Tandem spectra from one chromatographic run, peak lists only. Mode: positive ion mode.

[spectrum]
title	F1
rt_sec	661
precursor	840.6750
Product m/z	Relative intensity
840.685	35
838.725	5
838.642	9
838.553	10
837.688	6
837.619	12
836.624	20
835.582	5
823.562	5
795.569	8
784.545	7
527.304	5
497.389	4
496.371	5
459.329	4
443.351	5
410.273	6
397.318	6
365.136	6
359.280	10
326.177	5
310.281	6
289.193	5
282.188	5
281.133	6
233.108	6
228.206	7
227.200	100
155.109	6
149.138	7
143.128	8
140.118	5
133.087	12
132.074	6
95.089	10
89.064	6

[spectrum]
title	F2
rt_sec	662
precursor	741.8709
Product m/z	Relative intensity
739.557	35
737.499	14
725.569	40
724.569	61
680.466	12
679.469	21
622.428	15
621.428	19
564.378	17
563.514	29
563.385	28
562.519	100
546.526	13
544.507	54
532.505	24
505.330	36
496.328	15
467.316	17
448.304	11
447.291	22
438.785	14
438.286	20
389.248	27
309.278	30
291.214	14
273.189	18
262.251	27
244.167	14
233.178	39
217.174	12
206.137	12
175.131	52
157.121	37
137.104	18
117.092	37
115.073	26

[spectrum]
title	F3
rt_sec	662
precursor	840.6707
Product m/z	Relative intensity
840.676	25
838.639	11
837.666	6
837.596	9
823.170	6
685.512	4
599.430	5
283.257	6
262.254	5
247.213	4
228.204	7
227.199	100
178.111	4
169.051	4
133.086	5
127.077	4

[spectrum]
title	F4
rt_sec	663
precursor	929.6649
Product m/z	Relative intensity
929.664	100
928.147	20
927.686	30
927.188	21
926.710	16
925.660	15
920.653	9
918.683	11
795.550	12
791.606	10
737.497	20
732.545	11
679.464	13
621.404	11
563.363	16
447.293	16
418.288	14
407.292	13
387.234	12
349.257	21
331.228	13
309.229	23
291.216	21
273.182	11
270.707	11
244.163	21
234.174	12
233.172	86
215.165	14
186.121	13
175.131	43
159.139	10
157.121	18
117.091	47
115.076	18
99.080	23

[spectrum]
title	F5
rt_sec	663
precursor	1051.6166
Product m/z	Relative intensity
1051.612	100
1049.713	4
1049.598	23
1048.756	4
1048.686	3
1047.686	3
1047.566	3
951.623	2
932.638	3
914.689	4
826.424	3
795.548	3
771.361	2
735.582	3
697.288	2
695.289	3
678.560	3
654.136	2
639.198	2
628.488	3
617.495	2
589.407	2
587.176	2
584.192	2
584.137	2
566.110	3
542.406	2
485.377	2
472.042	2
453.030	3
447.928	3
439.096	2
401.081	3
399.359	3
255.085	3
141.093	3

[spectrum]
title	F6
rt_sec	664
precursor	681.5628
Product m/z	Relative intensity
681.563	76
679.548	20
401.219	4
367.143	4
366.139	20
365.135	100
338.112	8
337.103	39
284.266	5

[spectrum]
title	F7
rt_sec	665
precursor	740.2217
Product m/z	Relative intensity
737.503	38
732.545	14
724.571	26
680.464	27
679.462	28
622.417	16
621.420	27
564.378	16
563.386	25
562.517	28
544.507	41
521.851	14
506.342	17
505.339	31
496.330	21
467.298	25
465.340	22
447.293	53
389.249	35
380.251	15
349.264	20
331.209	21
325.216	19
302.212	18
291.216	47
273.185	17
262.250	16
255.153	13
244.163	19
233.174	100
175.132	61
157.120	47
117.092	66
115.074	30
108.085	17
99.084	23

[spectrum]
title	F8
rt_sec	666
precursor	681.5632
Product m/z	Relative intensity
681.563	100
679.548	28
367.141	4
366.139	17
365.135	81
338.108	11
337.104	46
285.276	4
284.268	7

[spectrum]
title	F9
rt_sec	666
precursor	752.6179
Product m/z	Relative intensity
752.616	74
749.597	6
311.298	12
310.282	9
228.199	8
227.200	100
177.113	6

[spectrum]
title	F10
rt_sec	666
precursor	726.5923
Product m/z	Relative intensity
726.594	100
724.573	22
724.505	4
723.652	4
723.569	39
723.468	5
716.503	4
673.546	4
669.486	4
655.440	4
596.353	4
590.508	4
570.480	4
528.519	7
525.347	5
469.282	4
409.770	4
389.242	6
389.157	4
334.256	4
331.205	4
291.213	6
290.966	4
284.264	8
283.257	5
268.276	4
262.255	16
250.251	4
239.092	4
219.214	4
193.085	6
175.139	4
141.162	4
127.090	6
123.081	5
117.090	11

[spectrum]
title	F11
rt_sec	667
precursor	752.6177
Product m/z	Relative intensity
752.616	72
750.665	4
750.508	5
749.590	6
561.382	4
453.258	5
311.286	6
310.271	6
301.187	4
228.202	13
227.200	100
187.145	5
133.088	6
117.116	4

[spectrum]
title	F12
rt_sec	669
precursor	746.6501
Product m/z	Relative intensity
744.841	22
744.517	7
743.540	4
737.499	7
679.448	6
621.424	4
525.352	10
497.331	8
496.827	5
496.328	4
467.305	6
447.293	8
438.287	5
409.266	6
311.291	10
310.281	15
309.278	100

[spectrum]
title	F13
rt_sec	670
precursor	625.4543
Product m/z	Relative intensity
623.519	25
623.463	55
621.417	62
564.378	25
563.375	88
561.347	16
554.362	15
506.328	26
505.333	79
503.319	18
483.355	15
467.807	18
448.298	20
447.289	77
445.270	20
415.817	15
409.267	41
390.253	17
389.252	96
380.246	21
371.238	19
349.256	16
331.208	29
291.212	26
244.165	24
234.178	20
233.175	75
215.144	30
206.138	19
186.122	53
175.133	90
157.122	40
117.089	100
115.076	42
108.087	33
99.081	16

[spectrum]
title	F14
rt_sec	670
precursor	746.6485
Product m/z	Relative intensity
746.649	7
744.846	18
744.554	5
737.502	7
679.454	7
612.912	4
525.344	5
496.832	5
467.307	11
447.294	7
438.280	7
389.251	7
337.107	5
311.292	13
310.281	15
309.277	100
233.170	4
175.132	5
89.061	4

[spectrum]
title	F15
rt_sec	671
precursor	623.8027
Product m/z	Relative intensity
621.541	18
621.418	65
619.398	17
564.378	24
563.377	41
561.358	17
545.367	12
507.352	11
506.341	19
505.335	66
503.319	19
467.305	16
447.291	100
445.277	21
438.787	20
438.292	16
409.263	13
390.251	10
389.253	58
380.245	11
371.250	14
313.694	13
291.217	29
251.185	11
234.177	14
233.173	89
215.159	12
197.115	19
186.123	10
176.134	19
175.131	64
173.120	13
157.124	28
137.104	16
117.090	79
115.073	24

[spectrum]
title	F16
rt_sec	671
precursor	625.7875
Product m/z	Relative intensity
623.466	18
622.415	35
621.415	66
564.380	24
563.371	55
525.351	19
506.338	25
505.330	100
503.316	22
467.307	27
448.300	25
447.289	87
438.284	33
429.284	16
409.259	20
390.247	23
389.249	73
380.246	27
371.242	26
351.223	25
349.261	16
331.207	22
313.196	22
302.205	23
291.211	33
244.166	17
233.173	63
215.140	23
186.123	45
175.132	81
157.121	55
117.090	70
115.074	34
108.087	16
99.080	26
87.042	18

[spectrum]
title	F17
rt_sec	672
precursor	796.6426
Product m/z	Relative intensity
796.634	53
794.626	8
793.597	4
793.507	5
762.626	6
744.835	6
679.464	6
657.451	8
621.418	6
554.382	10
525.336	5
522.869	5
505.338	8
495.378	8
494.397	8
493.385	44
483.352	6
447.292	6
435.822	5
380.246	8
359.279	5
326.202	6
325.197	9
315.284	5
290.152	5
285.851	5
264.178	5
229.201	6
228.201	11
227.199	100
175.131	13
157.123	7
133.081	4
117.093	6
115.074	11
114.064	5

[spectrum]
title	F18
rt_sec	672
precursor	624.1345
Product m/z	Relative intensity
622.412	16
621.542	11
621.413	50
619.402	14
603.414	10
564.379	18
563.370	52
561.354	17
506.338	29
505.332	85
467.310	13
448.293	12
447.290	69
438.780	11
438.287	27
409.766	12
409.263	20
389.249	62
387.237	15
380.249	13
351.223	16
331.203	31
313.195	21
291.213	31
244.164	10
233.174	100
215.162	15
215.141	27
186.123	28
175.132	70
173.115	10
157.123	43
157.105	17
117.089	78
115.074	15
108.087	14

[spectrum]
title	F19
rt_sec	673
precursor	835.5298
Product m/z	Relative intensity
495.393	6
494.386	23
493.384	100
381.261	5
366.139	12
365.135	78
309.278	5

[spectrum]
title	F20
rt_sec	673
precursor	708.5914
Product m/z	Relative intensity
708.581	74
366.138	16
365.134	92
312.294	5
282.268	5
267.160	5
228.202	14
227.198	100

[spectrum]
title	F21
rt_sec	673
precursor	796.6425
Product m/z	Relative intensity
796.639	68
794.598	8
794.016	8
793.592	7
793.522	7
745.171	15
679.452	8
621.419	9
570.439	6
563.371	7
558.421	6
544.357	6
541.351	6
494.387	25
493.382	88
465.336	6
447.299	10
381.264	11
367.209	6
361.244	6
325.195	20
311.285	11
309.278	7
291.227	17
251.187	6
233.169	17
231.155	7
228.206	10
227.200	100
219.215	9
183.207	14
166.125	7
137.100	7
122.098	7
117.090	22
115.078	11

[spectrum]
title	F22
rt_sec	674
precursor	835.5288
Product m/z	Relative intensity
495.393	4
494.386	20
493.384	100
381.258	5
366.135	18
365.134	77
309.283	6

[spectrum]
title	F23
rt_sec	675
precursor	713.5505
Product m/z	Relative intensity
713.550	100
711.604	14
711.566	8
710.591	25
709.584	14
647.441	5
645.439	6
619.388	6
519.369	5
456.311	5
443.342	7
431.265	8
429.257	6
422.337	5
411.372	5
407.253	5
401.230	12
387.238	5
366.136	8
323.259	16
307.250	5
295.121	5
293.205	5
284.266	5
283.255	5
278.161	6
273.147	6
251.122	7
245.238	6
241.190	6
228.206	17
227.202	13
211.240	6
207.135	5
171.102	5
125.089	5

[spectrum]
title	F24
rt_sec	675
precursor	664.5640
Product m/z	Relative intensity
664.555	43
662.469	8
661.496	10
661.461	14
365.134	14
325.194	11
233.170	4
228.205	15
227.200	100
135.118	5
133.103	5

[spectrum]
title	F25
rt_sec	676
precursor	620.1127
Product m/z	Relative intensity
618.481	24
618.451	14
617.472	21
616.464	21
563.374	20
506.323	10
505.331	17
487.811	10
483.343	9
447.291	16
445.274	20
407.298	11
395.372	17
371.742	13
363.262	23
337.100	15
331.208	13
307.187	28
291.212	16
283.265	9
267.155	12
255.227	18
251.008	9
233.173	55
228.202	13
227.197	100
197.120	10
196.096	11
175.132	40
157.101	15
146.110	11
139.108	12
117.092	34
115.076	16
97.063	10
79.067	11

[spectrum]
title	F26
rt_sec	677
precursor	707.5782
Product m/z	Relative intensity
707.579	100
705.492	4
366.136	14
365.135	69
311.293	12
310.279	11
309.278	6
228.202	15
227.200	91

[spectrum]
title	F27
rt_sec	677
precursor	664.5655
Product m/z	Relative intensity
664.558	37
662.522	6
662.466	6
661.470	12
365.136	11
311.294	4
228.200	6
227.200	100
225.072	4
85.100	4

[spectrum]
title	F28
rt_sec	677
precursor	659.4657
Product m/z	Relative intensity
659.465	96
657.540	13
657.495	14
657.457	6
546.385	4
386.220	5
347.216	11
346.239	5
345.236	9
345.200	7
319.186	5
317.174	4
312.290	7
311.294	15
310.281	27
309.278	100
307.262	7
225.071	5
195.137	4
177.109	6

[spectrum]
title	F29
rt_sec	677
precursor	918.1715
Product m/z	Relative intensity
916.620	100
915.739	62
915.667	75
914.636	72
911.638	28
907.679	36
853.587	26
852.634	29
796.545	48
760.990	25
707.453	24
679.465	54
674.493	33
621.407	27
618.942	26
594.488	28
552.376	26
523.418	28
448.293	24
389.262	43
353.287	24
337.105	32
331.205	29
302.211	31
291.214	52
244.170	36
234.215	24
233.173	52
229.133	50
177.168	24
175.132	100
159.139	43
157.123	67
138.095	24
117.123	25
99.081	24

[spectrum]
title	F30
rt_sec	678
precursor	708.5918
Product m/z	Relative intensity
708.584	35
366.138	8
365.136	52
228.203	14
227.199	100

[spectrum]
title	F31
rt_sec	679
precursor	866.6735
Product m/z	Relative intensity
866.667	100
864.663	20
863.639	21
862.658	9
810.630	10
793.495	9
779.620	8
746.534	8
740.166	7
666.486	8
663.485	7
581.406	16
553.429	14
549.436	8
527.355	9
461.240	6
447.292	8
419.315	9
417.376	9
385.227	7
369.230	13
367.209	7
337.306	6
288.156	6
285.029	8
283.257	12
281.246	7
260.942	8
233.075	8
217.116	6
205.111	7
199.146	6
187.111	8
183.218	8
149.127	10
135.104	12

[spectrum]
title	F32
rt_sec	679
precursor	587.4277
Product m/z	Relative intensity
587.427	100
585.449	17
555.421	7
456.364	8
443.285	5
385.089	7
381.257	8
367.341	5
333.197	20
331.222	7
329.199	5
323.250	7
321.031	7
309.277	10
307.262	11
305.216	9
303.193	28
301.177	12
299.163	5
284.264	15
283.261	30
275.165	9
275.128	9
273.135	6
261.137	5
247.165	6
245.147	5
235.167	7
227.166	5
210.112	5
209.115	14
153.125	6
131.061	5
125.057	8
109.100	7
85.101	7

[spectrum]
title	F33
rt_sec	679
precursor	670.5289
Product m/z	Relative intensity
670.525	100
668.566	11
667.503	8
634.591	6
599.457	9
589.631	8
415.233	6
391.251	6
388.252	12
387.249	38
386.202	6
385.221	10
383.222	18
366.139	23
365.394	6
365.136	20
359.219	14
349.238	6
327.231	9
327.194	8
325.196	13
324.275	6
323.250	19
307.261	9
293.203	7
283.266	8
251.164	7
226.949	6
195.125	8
191.138	6
177.126	9
167.110	8
151.117	7
149.098	6
141.126	7
115.076	8

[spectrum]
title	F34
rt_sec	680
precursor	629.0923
Product m/z	Relative intensity
629.092	100
627.492	13
627.452	12
626.507	15
625.499	13
622.422	22
621.417	25
564.384	10
563.376	43
525.856	9
506.333	10
505.332	22
503.316	7
496.353	8
496.327	10
447.293	53
438.282	9
429.279	9
409.266	12
389.250	36
371.242	7
342.215	11
331.215	10
323.256	8
313.193	13
307.264	13
291.215	10
283.264	47
273.183	8
244.163	9
233.174	30
215.144	10
186.123	18
175.134	16
117.090	20
115.078	9

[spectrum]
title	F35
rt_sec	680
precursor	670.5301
Product m/z	Relative intensity
670.524	100
668.517	11
667.574	17
667.485	10
606.453	6
446.334	6
439.361	5
431.364	10
412.257	6
388.226	6
387.250	55
386.233	7
385.217	10
383.215	8
377.326	11
366.130	12
365.135	33
359.177	8
357.192	7
327.224	6
326.199	6
325.197	16
323.255	11
312.297	5
309.189	8
288.288	6
280.253	6
227.202	6
215.150	7
190.172	6
184.894	8
184.210	5
160.096	6
155.106	7
137.098	6
89.058	6

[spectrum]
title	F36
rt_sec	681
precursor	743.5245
Product m/z	Relative intensity
741.566	37
738.512	27
737.500	35
680.464	30
679.463	40
621.416	45
603.413	17
564.371	31
563.370	37
505.340	53
496.826	17
496.335	24
483.352	17
467.303	24
447.292	48
438.284	35
409.262	17
397.379	16
389.247	53
380.245	27
331.219	21
309.278	68
302.207	35
291.217	32
267.174	22
247.829	20
244.164	21
234.178	24
233.174	100
215.147	30
186.123	39
175.133	90
157.118	34
117.091	98
115.075	29
99.080	16

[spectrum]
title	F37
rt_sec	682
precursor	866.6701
Product m/z	Relative intensity
864.678	100
863.690	64
863.617	54
862.675	45
862.607	50
810.618	36
732.656	37
630.432	35
581.429	35
531.396	37
523.339	35
505.361	36
449.372	39
438.295	36
418.338	38
416.342	39
390.272	33
377.332	33
354.236	52
336.187	38
335.215	34
331.236	34
283.264	60
279.150	41
269.254	33
262.124	37
243.127	77
228.170	39
226.947	39
209.149	34
184.070	35
181.121	65
177.110	66
164.156	42
147.043	35
93.072	40

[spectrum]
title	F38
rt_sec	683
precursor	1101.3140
Product m/z	Relative intensity
1101.325	71
1097.796	31
1094.744	17
1093.804	17
1092.807	25
797.582	16
737.491	21
621.445	21
563.379	28
520.874	16
502.868	22
500.381	17
493.867	17
484.360	17
483.397	21
456.345	16
425.309	16
418.282	19
397.260	27
389.277	17
349.255	18
309.248	16
293.201	56
279.716	21
270.706	39
264.179	30
251.191	19
244.190	21
233.176	27
215.143	19
206.134	22
175.133	100
160.135	27
159.140	16
117.089	36
101.096	17

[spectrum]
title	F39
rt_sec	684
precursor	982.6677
Product m/z	Relative intensity
982.675	100
980.795	10
980.699	46
980.566	7
980.180	46
979.682	29
978.716	6
977.740	5
941.395	8
915.426	5
913.681	9
880.517	6
853.566	6
760.549	6
636.442	8
601.447	7
596.383	5
571.381	8
559.456	6
557.418	12
551.363	6
529.859	6
515.387	6
513.398	47
507.221	6
488.321	7
487.331	8
459.302	6
436.994	5
327.224	7
278.120	5
243.940	8
179.103	6
175.101	5
149.091	8
133.083	5

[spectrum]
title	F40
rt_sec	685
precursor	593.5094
Product m/z	Relative intensity
593.505	100
591.484	19
591.444	12
591.411	9
589.439	5
521.379	4
457.347	4
414.398	4
411.354	5
397.350	6
395.369	5
391.138	4
337.221	4
312.204	7
311.196	29
305.174	6
295.188	5
293.166	6
283.264	7
266.123	5
251.117	4
235.002	4
217.125	6
212.070	7
207.135	16
199.135	5
189.131	6
185.129	13
185.025	6
181.080	6
159.114	6
157.122	4
151.149	5
124.089	6
117.068	6
111.080	5

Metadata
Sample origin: Homo sapiens
Mass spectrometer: maXis
Study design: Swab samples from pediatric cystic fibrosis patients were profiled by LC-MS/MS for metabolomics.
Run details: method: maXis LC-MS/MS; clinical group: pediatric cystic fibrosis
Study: Pediatric CF samples
